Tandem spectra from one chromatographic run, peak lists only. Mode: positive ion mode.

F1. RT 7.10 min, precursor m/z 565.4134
102.0630 (7), 120.0762 (7), 121.0957 (6), 124.0784 (7), 133.0898 (12), 139.0456 (6), 177.1117 (13), 179.1121 (6), 295.6877 (7), 298.2779 (7), 402.0053 (8), 508.3225 (7), 514.3654 (11), 515.3799 (7), 516.8493 (7), 517.3481 (11), 517.8654 (6), 519.3312 (9), 535.3801 (7), 556.7223 (8), 556.8931 (22), 557.3919 (24), 557.8859 (9), 558.9152 (7), 559.3837 (12), 562.7314 (8), 563.8897 (7), 565.4071 (100)

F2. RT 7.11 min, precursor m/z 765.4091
123.1147 (8), 133.0867 (16), 162.1129 (9), 243.1235 (8), 283.2606 (10), 303.7590 (8), 311.2974 (12), 329.9599 (8), 436.9600 (9), 522.6496 (8), 527.2686 (8), 533.8126 (8), 589.3922 (8), 601.4153 (13), 602.4281 (8), 613.3281 (11), 642.6182 (9), 645.4545 (34), 646.4561 (26), 664.4628 (12), 665.4723 (18), 750.4447 (9), 755.9557 (9), 758.1712 (8), 759.7541 (8), 762.5268 (13), 762.9662 (9), 765.4039 (100)

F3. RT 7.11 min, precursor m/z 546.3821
133.0842 (21), 177.1114 (26), 207.0945 (7), 276.1550 (8), 284.2686 (7), 285.2810 (7), 287.1689 (7), 333.1903 (8), 347.7264 (7), 488.2591 (8), 495.3390 (7), 497.3092 (12), 497.8196 (17), 512.1263 (7), 534.8784 (39), 535.3848 (43), 535.8857 (19), 536.3818 (11), 536.8938 (12), 537.3587 (20), 537.8656 (20), 538.3574 (17), 540.9027 (8), 543.3324 (9), 543.3959 (98), 543.8963 (100), 544.4028 (37), 546.3747 (81)

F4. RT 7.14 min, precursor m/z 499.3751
102.0662 (8), 133.0854 (13), 177.1118 (11), 188.1015 (5), 221.1364 (7), 243.1503 (5), 265.1690 (4), 276.1531 (4), 285.2787 (4), 317.7035 (3), 349.7628 (4), 371.7786 (4), 384.2332 (4), 392.7459 (6), 421.1969 (4), 448.3380 (7), 450.8108 (4), 482.3435 (5), 490.8580 (63), 491.3610 (52), 491.8653 (17), 492.3625 (4), 492.8625 (5), 493.3338 (23), 493.8377 (13), 494.3318 (5), 497.3578 (5), 499.3709 (100)

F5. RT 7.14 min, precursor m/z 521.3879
101.0573 (8), 105.0330 (10), 133.0854 (19), 160.9709 (9), 177.1126 (13), 189.1610 (10), 232.1222 (8), 324.1322 (8), 371.9818 (8), 399.1767 (8), 409.1912 (12), 415.2602 (11), 425.1923 (8), 439.1661 (23), 457.2900 (10), 470.3147 (8), 475.3025 (10), 480.1961 (8), 483.2119 (8), 493.8418 (8), 504.3550 (12), 512.8668 (74), 513.0048 (9), 513.3687 (32), 513.8689 (13), 515.3543 (29), 515.8464 (16), 521.3844 (100)

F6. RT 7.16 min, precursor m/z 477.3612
133.0837 (17), 134.0855 (5), 177.1105 (10), 221.1369 (9), 232.1261 (7), 243.1497 (7), 254.1431 (5), 276.1480 (6), 285.2743 (7), 298.1656 (5), 329.3006 (6), 349.7743 (6), 362.2176 (8), 362.7156 (8), 370.7352 (9), 371.2386 (6), 373.2116 (13), 419.2208 (6), 460.8327 (6), 468.8432 (99), 469.3452 (62), 469.8477 (32), 470.3444 (13), 471.3246 (69), 471.8195 (33), 472.3219 (7), 472.8208 (5), 477.3578 (100)

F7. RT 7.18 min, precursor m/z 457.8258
125.0926 (6), 133.0868 (16), 146.0909 (7), 177.1106 (12), 188.1045 (6), 210.1134 (7), 221.1370 (12), 232.1250 (7), 287.1745 (6), 340.2071 (14), 340.7066 (10), 349.2242 (8), 351.1973 (17), 351.7012 (10), 352.7572 (6), 374.2666 (7), 438.8221 (7), 446.8307 (65), 447.3311 (58), 447.8333 (26), 448.3271 (13), 449.3086 (90), 449.8092 (36), 450.3105 (11), 450.8051 (10), 455.3455 (36), 455.8474 (20), 457.8216 (100)

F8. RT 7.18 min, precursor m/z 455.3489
133.0850 (17), 141.1117 (7), 177.1105 (16), 188.0993 (9), 210.1127 (8), 221.1385 (9), 285.2766 (7), 320.1674 (6), 330.3060 (7), 340.2064 (18), 341.2102 (8), 348.7238 (16), 349.2250 (11), 351.2003 (15), 373.3341 (6), 438.3118 (8), 438.8220 (10), 439.3178 (7), 444.2887 (5), 446.8318 (100), 447.3323 (72), 447.8340 (37), 448.3409 (16), 449.3089 (56), 449.8112 (16), 450.3121 (17), 452.3963 (5), 455.3430 (70)

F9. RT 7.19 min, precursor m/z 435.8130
113.1340 (11), 133.0858 (15), 177.1083 (16), 188.1013 (12), 221.1321 (10), 232.1324 (18), 243.1522 (13), 254.1402 (13), 265.1598 (11), 276.1537 (11), 285.2743 (13), 308.2340 (11), 318.1944 (17), 318.6974 (17), 329.1855 (33), 329.6912 (11), 330.1937 (13), 330.2382 (13), 417.3381 (18), 424.8174 (57), 425.3202 (25), 425.8129 (17), 427.2936 (100), 427.7975 (53), 428.2989 (24), 433.3274 (20), 433.8297 (13), 435.8069 (51)

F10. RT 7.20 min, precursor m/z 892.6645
123.0773 (6), 144.0745 (5), 177.1203 (7), 189.0378 (6), 222.1418 (6), 261.1341 (6), 308.2560 (6), 311.2892 (19), 312.2986 (6), 321.2319 (5), 373.8090 (7), 375.2018 (6), 437.2441 (6), 455.8240 (6), 481.2468 (6), 489.0812 (5), 518.1597 (5), 525.2943 (6), 677.8442 (6), 710.4177 (7), 736.6965 (6), 788.5015 (6), 853.5811 (8), 875.6284 (14), 880.4509 (6), 885.5706 (6), 885.6116 (10), 892.6564 (100)

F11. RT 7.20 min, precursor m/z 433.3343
95.0456 (11), 98.1268 (9), 102.0630 (10), 166.0860 (9), 215.1686 (9), 221.1390 (9), 232.1298 (11), 262.1278 (9), 275.2209 (9), 285.2481 (9), 285.2813 (10), 308.1403 (9), 318.1913 (17), 326.6977 (9), 329.1859 (46), 329.6822 (10), 330.2382 (10), 333.1824 (9), 336.6714 (9), 397.2821 (11), 416.3163 (16), 424.8192 (100), 425.3153 (28), 425.8216 (11), 427.2944 (76), 427.7983 (52), 428.3003 (15), 433.3344 (45)

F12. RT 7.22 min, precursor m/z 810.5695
239.1471 (2), 254.1580 (2), 277.1470 (2), 304.1957 (2), 311.2942 (5), 362.2031 (2), 380.2440 (2), 385.7886 (2), 411.9359 (2), 429.2476 (3), 437.2446 (2), 482.2545 (3), 488.8391 (2), 503.7829 (2), 680.0765 (2), 717.0726 (2), 739.4831 (3), 789.5556 (2), 789.5892 (3), 790.5912 (2), 806.6040 (11), 807.6108 (4), 808.0179 (5), 808.6312 (3), 808.8032 (3), 808.9704 (2), 809.0260 (4), 810.5632 (100)

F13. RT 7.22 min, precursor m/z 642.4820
115.1091 (12), 133.0833 (19), 139.1089 (8), 173.1500 (11), 177.1079 (8), 196.0208 (8), 231.1921 (22), 267.2642 (8), 287.8261 (7), 294.1205 (8), 308.0988 (8), 311.2935 (36), 312.3032 (12), 329.1910 (8), 365.1315 (13), 377.8867 (8), 401.2124 (8), 431.7474 (12), 470.2603 (8), 560.3859 (8), 562.3762 (12), 563.3818 (8), 610.8407 (8), 619.7720 (9), 623.6884 (8), 634.7397 (10), 636.3687 (10), 642.4763 (100)

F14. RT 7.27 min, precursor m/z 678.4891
133.0875 (8), 163.1196 (5), 190.1165 (7), 199.0946 (4), 245.1337 (5), 252.1654 (4), 261.1407 (4), 267.2715 (5), 283.2587 (8), 311.2934 (38), 312.2972 (7), 330.2637 (4), 337.1011 (10), 338.1138 (4), 365.1411 (12), 394.0451 (4), 415.3352 (5), 579.0419 (4), 590.6823 (5), 593.3332 (5), 667.9426 (4), 672.0750 (4), 674.5370 (9), 674.9299 (14), 675.4372 (6), 675.5222 (12), 676.5343 (6), 678.4833 (100)

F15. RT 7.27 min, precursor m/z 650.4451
111.0449 (7), 133.0853 (17), 177.1127 (7), 199.0951 (8), 232.1353 (6), 283.2621 (68), 284.2655 (22), 311.2961 (21), 337.1017 (26), 392.4090 (6), 394.2464 (6), 402.2649 (6), 481.2532 (6), 500.1798 (6), 525.2833 (6), 604.8516 (6), 636.0457 (6), 641.7510 (7), 641.9255 (8), 642.4243 (8), 642.9306 (7), 646.4297 (6), 647.4323 (22), 647.7526 (12), 648.0312 (6), 648.0936 (13), 648.4272 (11), 650.4388 (100)

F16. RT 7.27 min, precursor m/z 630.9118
113.0558 (5), 125.0549 (4), 133.0845 (17), 177.1117 (9), 283.2616 (68), 284.2675 (17), 311.2940 (17), 312.2914 (4), 398.6524 (4), 470.7286 (3), 611.4696 (7), 612.4767 (4), 619.9174 (7), 620.0762 (3), 620.4209 (4), 620.9122 (3), 622.3813 (5), 622.8936 (5), 627.0911 (6), 627.3967 (5), 627.7384 (5), 628.4305 (44), 628.4984 (100), 628.5959 (4), 628.9279 (28), 629.0647 (5), 630.9044 (51)

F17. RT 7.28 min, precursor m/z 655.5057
131.0673 (15), 133.0858 (63), 161.1156 (15), 166.0846 (17), 175.0987 (13), 177.1088 (52), 197.2243 (13), 221.1374 (59), 241.2561 (20), 265.1665 (25), 283.1784 (13), 283.2645 (61), 285.2766 (38), 286.2761 (14), 309.1949 (16), 311.2938 (54), 312.2954 (25), 329.3001 (45), 336.8688 (13), 397.2396 (16), 441.2735 (19), 459.2777 (36), 461.2825 (14), 503.3138 (12), 652.3749 (12), 652.9160 (48), 653.4131 (27), 655.5012 (100)

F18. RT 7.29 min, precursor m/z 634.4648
133.0841 (8), 177.1117 (13), 188.1125 (5), 190.1202 (7), 195.1257 (4), 207.7878 (4), 210.1202 (6), 225.8585 (4), 238.1699 (6), 283.2632 (21), 284.2633 (11), 311.2946 (21), 312.2992 (8), 343.4028 (4), 353.0226 (4), 372.2426 (4), 411.2630 (4), 435.1008 (4), 497.7375 (4), 525.2912 (4), 592.0121 (4), 613.4748 (5), 623.3924 (6), 630.9038 (9), 631.4096 (11), 631.9142 (5), 632.4152 (6), 634.4586 (100)

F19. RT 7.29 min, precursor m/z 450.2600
127.0550 (3), 239.1459 (9), 369.2967 (100), 370.2995 (17), 371.3031 (5), 386.1955 (3), 407.3300 (4), 411.1138 (4), 412.1101 (3), 435.3704 (3)

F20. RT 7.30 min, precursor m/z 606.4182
133.0848 (7), 144.0780 (4), 217.1095 (4), 221.1403 (4), 265.1680 (3), 283.2623 (83), 284.2650 (21), 311.2905 (6), 379.7368 (3), 523.2666 (3), 525.2814 (4), 578.7214 (3), 597.8997 (18), 598.0438 (4), 598.4045 (7), 599.3554 (6), 599.7139 (4), 600.3783 (6), 600.8752 (4), 601.3936 (3), 603.3933 (3), 603.4317 (3), 603.7258 (4), 603.8284 (3), 604.0557 (4), 604.3979 (4), 606.4126 (100)

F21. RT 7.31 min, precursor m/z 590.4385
124.0741 (4), 131.0730 (4), 133.0842 (6), 146.0944 (4), 146.1126 (5), 164.0732 (5), 177.1081 (4), 179.1230 (4), 230.1001 (4), 252.1307 (4), 267.2672 (5), 274.1419 (4), 283.2624 (58), 284.2658 (15), 309.2798 (4), 311.2939 (10), 365.7311 (4), 393.2720 (4), 437.2806 (4), 437.7797 (4), 525.2839 (4), 569.4672 (4), 570.4429 (8), 578.8708 (5), 587.3768 (5), 587.4810 (7), 588.3894 (6), 590.4321 (100)

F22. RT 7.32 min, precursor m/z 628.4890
133.0861 (17), 177.1118 (13), 219.1221 (7), 221.1363 (12), 239.1495 (9), 245.1335 (7), 283.1732 (13), 283.2612 (85), 284.2686 (11), 306.1199 (8), 311.2950 (38), 312.2988 (18), 316.6798 (8), 333.0478 (11), 349.1753 (8), 350.1943 (8), 351.2426 (7), 370.7869 (7), 371.2300 (9), 403.8133 (8), 611.4745 (38), 612.4692 (8), 619.9154 (10), 621.9183 (13), 622.4296 (11), 622.9193 (11), 623.2617 (8), 628.4973 (100)

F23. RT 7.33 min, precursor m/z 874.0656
95.0863 (5), 133.0377 (6), 133.0854 (20), 145.0665 (5), 175.0959 (10), 177.1121 (13), 283.1820 (7), 283.2598 (6), 311.2939 (100), 312.2979 (37), 314.2973 (7), 327.1978 (7), 355.2671 (6), 375.2035 (5), 437.2291 (5), 483.2726 (5), 569.2137 (5), 679.6674 (6), 830.4242 (5), 832.5970 (5), 859.9998 (5), 870.6129 (5), 870.8845 (5), 871.5771 (45), 872.0851 (46), 872.4726 (5), 872.5079 (6), 874.0533 (55)

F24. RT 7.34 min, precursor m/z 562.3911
133.0839 (2), 155.0715 (2), 175.1310 (3), 205.0879 (3), 239.2343 (2), 263.1554 (2), 283.2611 (73), 284.2650 (15), 307.2628 (2), 347.1643 (2), 481.2725 (3), 553.8716 (17), 554.0259 (3), 554.3740 (17), 554.8769 (6), 555.3678 (4), 555.4047 (3), 556.3487 (17), 556.8517 (7), 557.3554 (4), 559.2908 (2), 562.3849 (100)

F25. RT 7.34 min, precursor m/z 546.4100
109.1059 (4), 133.0846 (6), 155.1494 (3), 177.1171 (5), 188.0957 (4), 217.1073 (5), 239.2362 (5), 243.1278 (4), 252.1218 (9), 259.1130 (6), 283.2613 (67), 284.2641 (29), 285.2658 (8), 311.2955 (5), 371.7396 (4), 393.2533 (4), 415.2201 (4), 415.2878 (4), 415.7254 (6), 416.2647 (4), 447.7816 (4), 526.4304 (5), 534.8346 (12), 535.3431 (6), 535.8346 (4), 543.3359 (6), 543.8393 (4), 546.4048 (100)

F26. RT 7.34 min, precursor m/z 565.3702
109.0997 (4), 111.0437 (6), 113.1317 (3), 117.0885 (4), 219.1214 (4), 241.1465 (5), 283.2607 (100), 284.2643 (23), 285.2699 (6), 311.2907 (6), 349.2182 (4), 371.2276 (6), 391.1963 (6), 416.3418 (3), 437.7706 (4), 459.2839 (3), 496.3270 (3), 553.8708 (14), 554.3796 (16), 554.8826 (5), 555.8855 (4), 556.3535 (16), 556.8508 (14), 557.3560 (6), 562.3834 (46), 562.8903 (37), 563.3870 (30), 565.3636 (49)

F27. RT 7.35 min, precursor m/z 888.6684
157.1206 (15), 185.1895 (7), 205.0167 (6), 215.1679 (9), 283.2602 (8), 311.2921 (41), 312.3000 (9), 542.8536 (6), 601.6083 (6), 613.3738 (8), 719.9822 (6), 778.8110 (6), 780.0710 (6), 786.4699 (6), 823.2031 (7), 845.9127 (6), 848.3430 (6), 851.5574 (6), 854.5214 (7), 871.6559 (7), 884.0464 (7), 885.0740 (13), 885.5698 (9), 886.0154 (8), 886.0735 (11), 886.5974 (8), 886.9951 (6), 888.6617 (100)

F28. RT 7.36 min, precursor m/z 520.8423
133.0822 (9), 155.0703 (4), 274.1382 (4), 282.1240 (5), 283.2621 (100), 284.2628 (32), 285.2673 (7), 413.2865 (3), 419.2273 (5), 509.8485 (42), 510.0677 (3), 510.3490 (10), 510.8491 (10), 512.3261 (36), 512.8257 (10), 513.3299 (4), 517.3453 (4), 518.3615 (30), 518.8634 (26), 520.8369 (68)

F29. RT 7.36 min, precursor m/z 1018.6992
283.2623 (100), 284.2651 (21), 1001.6589 (6), 1002.6747 (3), 1018.6884 (82)

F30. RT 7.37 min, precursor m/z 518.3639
117.0864 (3), 133.0834 (5), 283.2621 (100), 284.2658 (16), 285.2700 (3), 509.8456 (30), 510.3469 (12), 510.8502 (6), 512.3238 (20), 512.8276 (17), 515.2600 (10), 516.2616 (9), 518.3577 (38)

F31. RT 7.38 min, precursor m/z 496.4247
125.1349 (4), 133.0845 (24), 177.1109 (12), 197.2236 (5), 217.1068 (4), 221.1373 (9), 239.2349 (8), 241.2468 (6), 265.1655 (3), 283.1741 (23), 283.2618 (100), 284.1794 (6), 284.2647 (17), 285.2784 (7), 286.2751 (3), 329.3029 (8), 413.3219 (29), 414.3263 (22), 415.3311 (6), 479.3919 (100), 480.3951 (33), 481.3932 (6), 490.3100 (4), 496.4193 (26)

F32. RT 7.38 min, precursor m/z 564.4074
133.0849 (10), 155.1001 (3), 175.1292 (5), 221.1415 (5), 233.1710 (5), 283.2621 (100), 284.2636 (22), 285.2688 (5), 311.2974 (5), 417.6983 (4), 429.2849 (4), 523.8141 (3), 555.8882 (30), 556.3352 (4), 556.3844 (21), 556.8894 (11), 557.3514 (4), 557.4009 (4), 557.8844 (4), 558.3713 (9), 558.8677 (7), 562.1351 (3), 564.4028 (84)

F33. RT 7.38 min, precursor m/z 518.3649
135.1165 (7), 177.0852 (10), 239.2426 (6), 240.2400 (7), 252.1337 (8), 282.1208 (6), 283.2618 (100), 284.2655 (18), 287.2735 (6), 302.6755 (7), 305.1607 (7), 436.3977 (14), 439.4366 (7), 446.7226 (7), 483.2203 (6), 501.8306 (8), 509.8450 (41), 510.3499 (20), 510.8522 (18), 511.8837 (6), 512.3260 (45), 512.8292 (9), 513.3351 (12), 514.8461 (6), 515.2618 (37), 515.3635 (12), 516.2618 (34), 516.3916 (10)

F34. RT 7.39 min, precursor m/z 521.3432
124.1205 (7), 133.0844 (20), 171.0107 (7), 177.1123 (11), 185.7800 (8), 199.1239 (7), 243.1574 (7), 258.1420 (8), 272.9761 (8), 283.2608 (100), 284.2663 (34), 316.1848 (7), 325.7159 (7), 366.1478 (9), 413.2932 (7), 491.7758 (8), 504.8280 (8), 509.8497 (19), 510.3509 (15), 511.3420 (8), 512.3196 (20), 512.3677 (15), 512.8320 (11), 513.6890 (8), 518.3619 (18), 518.8607 (30), 519.3591 (26), 521.3381 (39)

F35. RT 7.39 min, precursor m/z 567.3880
177.1109 (9), 199.9558 (5), 236.1498 (5), 254.1455 (5), 266.1734 (5), 283.2625 (100), 284.2621 (18), 286.2668 (6), 299.7357 (6), 320.1852 (5), 320.7297 (5), 342.1951 (6), 349.8840 (5), 394.2423 (6), 414.2921 (6), 435.2231 (6), 474.8438 (5), 484.3223 (5), 504.7744 (5), 555.8829 (12), 556.3287 (6), 556.3931 (17), 556.8906 (9), 558.3591 (7), 564.4019 (33), 564.9055 (54), 565.4041 (17), 567.3842 (48)

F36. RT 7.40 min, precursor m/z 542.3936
133.0845 (7), 283.2617 (100), 284.2647 (20), 285.2657 (5), 532.3647 (4), 533.8771 (26), 534.3797 (23), 534.8806 (8), 535.3669 (4), 536.3530 (13), 536.8586 (4), 537.3549 (4), 540.4365 (4), 542.3921 (82)

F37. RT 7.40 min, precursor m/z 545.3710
177.1075 (6), 283.2613 (100), 284.2683 (11), 285.2688 (3), 525.2828 (3), 533.8751 (12), 534.3744 (18), 534.8811 (12), 535.3787 (6), 536.3556 (13), 536.4071 (3), 536.8600 (10), 537.3527 (7), 541.0219 (4), 542.3887 (31), 542.8881 (36), 543.3889 (16), 543.8490 (3), 545.3713 (28)

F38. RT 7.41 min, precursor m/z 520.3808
133.0842 (11), 221.1344 (3), 283.2617 (100), 284.2644 (32), 511.8612 (39), 512.3637 (19), 512.8677 (6), 514.3387 (9), 514.8436 (13), 515.3455 (4), 520.3765 (72)

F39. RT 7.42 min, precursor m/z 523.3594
133.0853 (4), 177.1107 (4), 283.2628 (100), 284.2639 (24), 392.7437 (4), 511.8596 (19), 512.3612 (11), 512.8641 (4), 514.3362 (8), 514.8401 (11), 515.3458 (5), 515.8464 (3), 520.3756 (22), 520.8789 (21), 521.2130 (4), 521.3774 (4), 523.3550 (29)

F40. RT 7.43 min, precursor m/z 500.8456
283.2620 (100), 284.2648 (17), 489.8494 (22), 490.3519 (16), 490.8536 (8), 492.3257 (26), 492.8279 (12), 493.3263 (3), 498.3630 (25), 498.8628 (17), 500.8401 (51)

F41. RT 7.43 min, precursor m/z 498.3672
133.0851 (4), 221.1337 (3), 283.2620 (100), 284.2654 (23), 489.8487 (42), 490.3508 (22), 490.8471 (5), 491.3525 (6), 492.3279 (16), 492.8274 (9), 493.3284 (7), 498.3618 (43)

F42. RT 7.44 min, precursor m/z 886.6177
133.0851 (15), 161.1374 (9), 177.1116 (9), 227.2079 (9), 228.2129 (8), 244.1478 (11), 283.2139 (10), 283.2604 (100), 284.2658 (35), 285.2567 (9), 311.2881 (14), 397.2180 (9), 431.2357 (9), 561.3954 (9), 580.6742 (13), 698.9493 (9), 736.8693 (9), 803.5145 (15), 810.4477 (10), 811.2177 (12), 836.9573 (9), 845.4916 (9), 869.5826 (11), 870.5945 (15), 881.4248 (9), 882.2691 (10), 883.5815 (12), 886.6103 (84)

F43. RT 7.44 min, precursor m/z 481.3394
117.0972 (6), 133.0865 (15), 141.1112 (6), 155.1001 (8), 166.0912 (8), 177.1148 (6), 188.7865 (6), 199.1245 (6), 221.2360 (6), 232.1220 (11), 265.1584 (6), 276.1466 (7), 283.2612 (100), 284.2650 (35), 284.7920 (6), 332.1849 (7), 362.2117 (6), 362.7296 (6), 415.3363 (6), 429.2438 (6), 459.2816 (7), 470.3137 (34), 470.8131 (25), 471.3129 (8), 478.8269 (43), 479.3285 (42), 479.4430 (6), 479.8344 (21)

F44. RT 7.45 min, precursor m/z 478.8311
99.0428 (3), 133.0862 (5), 177.1126 (3), 232.1237 (6), 239.2360 (4), 254.1372 (5), 283.2629 (100), 284.2649 (25), 285.2700 (9), 298.1655 (5), 309.1889 (4), 370.7758 (5), 377.2125 (5), 454.2190 (4), 467.8380 (17), 468.3321 (21), 468.8468 (10), 470.3171 (26), 470.8159 (13), 471.3148 (8), 471.8178 (4), 476.3455 (13), 476.8494 (13), 478.8253 (31)

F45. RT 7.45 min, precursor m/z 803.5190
115.0815 (2), 168.1164 (2), 200.1021 (2), 221.1385 (2), 267.2743 (2), 283.2626 (9), 284.2692 (2), 300.1938 (3), 305.1539 (2), 311.2925 (16), 312.2941 (2), 320.8794 (3), 404.7450 (2), 415.7463 (2), 419.2237 (3), 523.8007 (2), 547.2717 (4), 565.2886 (2), 588.0325 (3), 722.9525 (2), 723.4283 (2), 797.0396 (5), 797.5292 (3), 798.0247 (3), 799.5641 (6), 800.5634 (5), 801.5846 (3), 803.5099 (100)

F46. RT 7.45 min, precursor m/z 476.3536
131.0697 (5), 133.0858 (14), 135.1212 (6), 160.1446 (5), 166.0887 (6), 210.1126 (5), 232.1278 (6), 239.2369 (6), 254.1413 (6), 283.2614 (100), 284.2659 (28), 285.2668 (6), 295.6948 (5), 298.1655 (5), 373.2558 (5), 377.2050 (5), 394.3535 (5), 395.2735 (5), 467.8419 (20), 468.3337 (14), 468.8407 (8), 469.3015 (6), 469.3479 (8), 470.3156 (34), 470.8228 (16), 471.3138 (11), 473.3506 (6), 476.3531 (23)

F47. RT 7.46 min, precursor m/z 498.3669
101.0613 (10), 109.1019 (9), 115.1138 (9), 133.0848 (9), 137.1323 (12), 171.1361 (10), 175.1355 (10), 177.0958 (13), 196.0866 (12), 254.1393 (19), 283.2614 (100), 284.2614 (19), 285.1848 (12), 295.7051 (9), 311.3005 (11), 312.2027 (9), 363.3055 (9), 381.2666 (15), 457.2768 (10), 481.3256 (9), 489.8418 (34), 490.3472 (38), 491.8113 (10), 492.3169 (18), 492.8330 (9), 493.8283 (15), 496.4765 (12), 498.3635 (54)

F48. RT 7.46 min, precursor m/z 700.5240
102.0691 (7), 115.1109 (21), 133.0896 (8), 146.0981 (8), 173.1523 (8), 219.1032 (7), 231.1956 (8), 249.2016 (8), 287.1601 (9), 297.2695 (8), 303.1974 (9), 310.1966 (7), 311.2921 (33), 355.9722 (8), 364.7963 (8), 379.3340 (8), 384.1546 (7), 384.2325 (9), 397.7676 (8), 442.7731 (11), 442.9614 (9), 459.1880 (8), 463.2443 (10), 478.0033 (8), 581.3741 (8), 659.4748 (13), 697.9358 (8), 700.5229 (100)

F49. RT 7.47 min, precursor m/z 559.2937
133.0857 (92), 139.0127 (42), 142.9311 (85), 144.0695 (49), 155.0875 (40), 174.0764 (40), 213.0417 (38), 245.1270 (45), 267.1633 (51), 269.2536 (43), 283.2616 (72), 309.2739 (55), 311.2980 (60), 316.1879 (43), 326.1534 (42), 366.7767 (40), 371.2451 (38), 416.7637 (49), 455.3270 (55), 457.3443 (43), 470.2749 (38), 480.4273 (100), 481.4365 (85), 536.7975 (43), 547.3328 (51), 548.2820 (43), 552.6902 (38), 556.4315 (59)

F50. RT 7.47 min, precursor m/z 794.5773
133.0834 (2), 169.0816 (2), 173.1543 (2), 174.1577 (2), 205.1163 (2), 214.1430 (2), 232.2017 (2), 283.2598 (9), 311.2910 (3), 316.1773 (2), 342.3381 (2), 352.9098 (2), 376.3999 (2), 447.2837 (2), 503.3141 (2), 505.3255 (2), 543.3770 (2), 578.7155 (2), 679.4626 (2), 680.4787 (2), 743.0065 (2), 780.1176 (2), 781.5447 (2), 790.6154 (11), 791.5181 (2), 791.6156 (5), 792.5526 (2), 794.5670 (100)

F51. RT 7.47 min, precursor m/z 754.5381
118.0931 (10), 156.0993 (10), 173.1509 (14), 178.1076 (10), 185.0136 (10), 214.1519 (10), 221.0878 (11), 231.1922 (13), 260.9764 (11), 283.2621 (100), 284.2606 (48), 289.2348 (13), 305.1686 (13), 309.1813 (11), 311.2922 (24), 312.2988 (11), 365.1313 (14), 545.3995 (13), 559.2923 (12), 582.1547 (10), 737.4945 (31), 737.6618 (10), 738.5159 (21), 743.0661 (13), 743.5619 (14), 751.5787 (23), 752.0721 (21), 754.5350 (67)

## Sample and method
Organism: Homo sapiens
MS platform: maXis
Sample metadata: material: skin swab
Project: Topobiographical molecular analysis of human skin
